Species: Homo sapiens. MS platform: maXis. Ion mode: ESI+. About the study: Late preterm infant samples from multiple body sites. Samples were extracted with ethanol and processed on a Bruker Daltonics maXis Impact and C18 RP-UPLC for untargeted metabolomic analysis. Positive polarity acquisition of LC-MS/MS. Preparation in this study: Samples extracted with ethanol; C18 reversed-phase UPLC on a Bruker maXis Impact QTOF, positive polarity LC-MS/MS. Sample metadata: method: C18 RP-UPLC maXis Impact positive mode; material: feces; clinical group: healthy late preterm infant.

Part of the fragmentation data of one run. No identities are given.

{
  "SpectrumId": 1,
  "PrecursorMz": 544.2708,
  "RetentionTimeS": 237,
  "ions": [[107.0895, 0.111], [133.1044, 0.131], [145.1047, 0.220], [147.1203, 0.143], [157.1053, 0.075], [159.1202, 0.160], [161.1369, 0.114], [197.1367, 0.158], [199.1526, 0.169], [211.1534, 0.112], [213.1686, 0.129], [225.1658, 0.071], [227.1466, 0.078], [233.0825, 0.151], [239.1840, 0.073], [243.1433, 0.199], [245.1595, 0.214], [253.2014, 0.079], [271.1735, 0.081], [295.2134, 0.077], [307.2496, 1.000], [308.2523, 0.217], [317.2363, 0.088], [325.2627, 0.212], [335.2443, 0.345], [336.2490, 0.121], [337.1123, 0.743], [338.1147, 0.117], [353.2564, 0.949], [354.2603, 0.260], [371.2680, 0.352], [372.2693, 0.136], [410.2799, 0.213], [428.2921, 0.197], [446.3005, 0.604], [447.3056, 0.244]]
}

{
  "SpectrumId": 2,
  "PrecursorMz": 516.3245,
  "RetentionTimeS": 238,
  "ions": [[80.0569, 0.209], [89.0627, 0.588], [95.0887, 0.220], [102.0706, 0.273], [107.0877, 0.233], [109.1044, 0.271], [119.0876, 0.242], [121.1035, 0.207], [126.0254, 0.586], [131.0877, 0.234], [133.0898, 0.625], [135.1194, 0.321], [145.1062, 0.226], [147.1214, 0.200], [149.1002, 0.212], [149.1369, 0.212], [159.1207, 0.262], [161.1376, 0.190], [175.1520, 0.205], [193.1640, 0.287], [199.1519, 0.255], [208.0690, 0.241], [211.1741, 0.357], [227.1492, 0.231], [253.2030, 0.258], [297.2287, 0.224], [299.2429, 0.189], [305.1437, 0.349], [319.2504, 0.305], [337.2613, 0.615], [338.2623, 0.195], [355.2712, 0.248], [415.3335, 0.478], [416.3363, 0.387], [462.2787, 1.000], [463.2795, 0.347]]
}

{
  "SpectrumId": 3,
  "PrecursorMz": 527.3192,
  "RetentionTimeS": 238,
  "ions": [[89.0624, 0.558], [119.0892, 0.177], [121.1053, 0.191], [126.0248, 1.000], [133.0899, 0.817], [135.0830, 0.178], [137.0626, 0.829], [143.0880, 0.196], [145.1049, 0.203], [147.1205, 0.203], [149.0625, 0.189], [149.1375, 0.216], [151.0789, 0.397], [159.1199, 0.244], [161.1368, 0.202], [163.1151, 0.181], [173.1366, 0.181], [175.1135, 0.221], [175.1525, 0.206], [177.1160, 0.417], [187.0784, 0.211], [189.0956, 0.782], [189.1322, 0.176], [199.1513, 0.240], [208.0695, 0.622], [211.1521, 0.218], [217.1640, 0.414], [223.1517, 0.199], [229.1646, 0.233], [241.1644, 0.373], [299.2430, 0.216], [342.1839, 0.210], [365.2202, 0.513], [411.3007, 0.213], [490.2401, 0.285], [508.2485, 0.252]]
}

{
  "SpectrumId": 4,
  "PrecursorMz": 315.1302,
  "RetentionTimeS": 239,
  "ions": [[105.0362, 0.363], [149.0635, 1.000], [150.0672, 0.104]]
}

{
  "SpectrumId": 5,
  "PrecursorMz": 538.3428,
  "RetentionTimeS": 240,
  "ions": [[73.0322, 0.146], [80.0565, 0.148], [87.0470, 0.144], [89.0626, 0.811], [102.0702, 0.259], [105.0729, 0.074], [123.0823, 0.077], [123.1171, 0.078], [124.0839, 0.303], [125.0987, 0.075], [131.0810, 0.078], [133.0892, 1.000], [135.1187, 0.071], [137.1001, 0.087], [145.1036, 0.083], [146.0965, 0.078], [147.1192, 0.073], [148.0073, 0.235], [149.0994, 0.098], [151.1160, 0.073], [155.1026, 0.127], [159.1221, 0.154], [161.1022, 0.075], [161.1352, 0.089], [173.1366, 0.118], [177.1170, 0.352], [183.1225, 0.074], [187.1532, 0.087], [253.1996, 0.130], [271.2122, 0.089], [325.1345, 0.149], [337.1111, 0.245], [442.2542, 0.093], [518.2673, 0.113], [535.3002, 0.150], [536.2876, 0.115]]
}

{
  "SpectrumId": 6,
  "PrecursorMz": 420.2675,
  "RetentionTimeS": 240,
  "ions": [[93.0718, 0.137], [95.0874, 0.223], [107.0876, 0.196], [111.0827, 0.103], [119.0895, 0.112], [121.1038, 0.090], [122.0292, 0.214], [133.1050, 0.160], [135.1204, 0.168], [145.1070, 0.182], [147.1194, 0.249], [149.0637, 0.193], [149.1360, 0.182], [159.1210, 0.283], [161.1363, 0.330], [163.1529, 0.100], [173.1357, 0.180], [175.1506, 0.206], [187.1518, 0.251], [189.1317, 0.130], [189.1698, 0.103], [199.1513, 0.098], [201.1681, 0.154], [205.1662, 0.091], [215.1803, 0.244], [227.1832, 0.091], [233.0849, 0.171], [241.1993, 0.097], [255.2164, 0.235], [281.2336, 0.670], [282.2350, 0.119], [283.2486, 0.477], [299.2436, 1.000], [300.2482, 0.233], [403.2408, 0.312], [404.2668, 0.174]]
}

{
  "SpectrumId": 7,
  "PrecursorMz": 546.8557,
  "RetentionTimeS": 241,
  "ions": [[87.0452, 0.057], [89.0628, 0.378], [102.0716, 0.080], [133.0893, 0.408], [144.0815, 0.056], [145.1067, 0.048], [146.0995, 0.065], [147.1194, 0.054], [161.1349, 0.083], [177.1181, 0.149], [221.1453, 0.049], [233.0846, 0.111], [239.1543, 0.048], [253.2018, 0.051], [307.2523, 0.077], [325.2602, 0.091], [326.2576, 0.041], [335.2425, 0.113], [337.1127, 1.000], [338.1144, 0.149], [343.2729, 0.086], [353.2570, 0.152], [354.2628, 0.067], [423.2292, 0.054], [429.3087, 0.050], [501.2919, 0.079], [545.2900, 0.103]]
}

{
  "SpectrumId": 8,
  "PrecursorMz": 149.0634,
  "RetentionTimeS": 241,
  "ions": [[77.0409, 0.200], [95.0520, 0.326], [105.0376, 1.000], [106.0405, 0.066], [149.0631, 0.098]]
}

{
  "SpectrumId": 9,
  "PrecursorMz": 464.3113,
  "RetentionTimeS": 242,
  "ions": [[105.0720, 0.082], [126.0248, 0.079], [133.1028, 0.098], [143.0888, 0.094], [145.1047, 0.218], [147.1206, 0.199], [157.1049, 0.119], [158.0853, 0.077], [159.1220, 0.214], [161.1359, 0.120], [171.1215, 0.073], [173.1386, 0.081], [183.1231, 0.074], [185.1355, 0.082], [197.1369, 0.188], [199.1538, 0.150], [201.1695, 0.133], [209.1367, 0.080], [211.1522, 0.089], [213.1679, 0.151], [225.1694, 0.081], [243.1429, 0.431], [245.1590, 0.099], [307.2493, 0.602], [308.2527, 0.124], [317.2344, 0.090], [325.2603, 0.323], [335.2451, 0.325], [336.2492, 0.129], [353.2564, 1.000], [354.2596, 0.291], [371.2680, 0.243], [410.2804, 0.111], [428.2906, 0.223], [446.2986, 0.118], [464.3095, 0.074]]
}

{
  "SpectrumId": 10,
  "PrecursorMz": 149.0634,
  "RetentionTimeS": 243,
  "ions": [[77.0412, 0.220], [95.0514, 0.245], [105.0374, 1.000], [106.0457, 0.048], [149.0620, 0.150]]
}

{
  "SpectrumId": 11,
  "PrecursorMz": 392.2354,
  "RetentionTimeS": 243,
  "ions": [[93.0729, 0.069], [95.0873, 0.052], [105.0725, 0.076], [107.0882, 0.089], [109.1036, 0.048], [117.0728, 0.057], [119.0888, 0.075], [121.1051, 0.076], [131.0892, 0.090], [133.1048, 0.101], [135.1203, 0.077], [143.0886, 0.134], [145.1045, 0.262], [147.1210, 0.164], [155.0894, 0.059], [157.1049, 0.417], [158.1093, 0.052], [159.1208, 0.567], [160.1245, 0.060], [161.1361, 0.082], [169.1048, 0.053], [171.1207, 0.208], [173.1360, 0.065], [183.1208, 0.091], [185.1364, 0.085], [197.1371, 0.254], [198.1417, 0.053], [199.1528, 0.216], [211.1528, 0.118], [213.1669, 0.048], [225.1696, 0.058], [253.2011, 1.000], [254.2047, 0.147], [271.2130, 0.318], [272.2162, 0.046], [392.2339, 0.073]]
}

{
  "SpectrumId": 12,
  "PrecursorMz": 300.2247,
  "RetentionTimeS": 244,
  "ions": [[85.0308, 1.000], [86.0349, 0.040], [95.0885, 0.061], [105.0361, 0.215], [111.1198, 0.092], [129.0792, 0.041], [139.1157, 0.148], [144.1065, 0.120], [149.0629, 0.485], [150.0667, 0.059], [171.0704, 0.066], [189.0967, 0.052], [241.1500, 0.125], [300.2231, 0.226]]
}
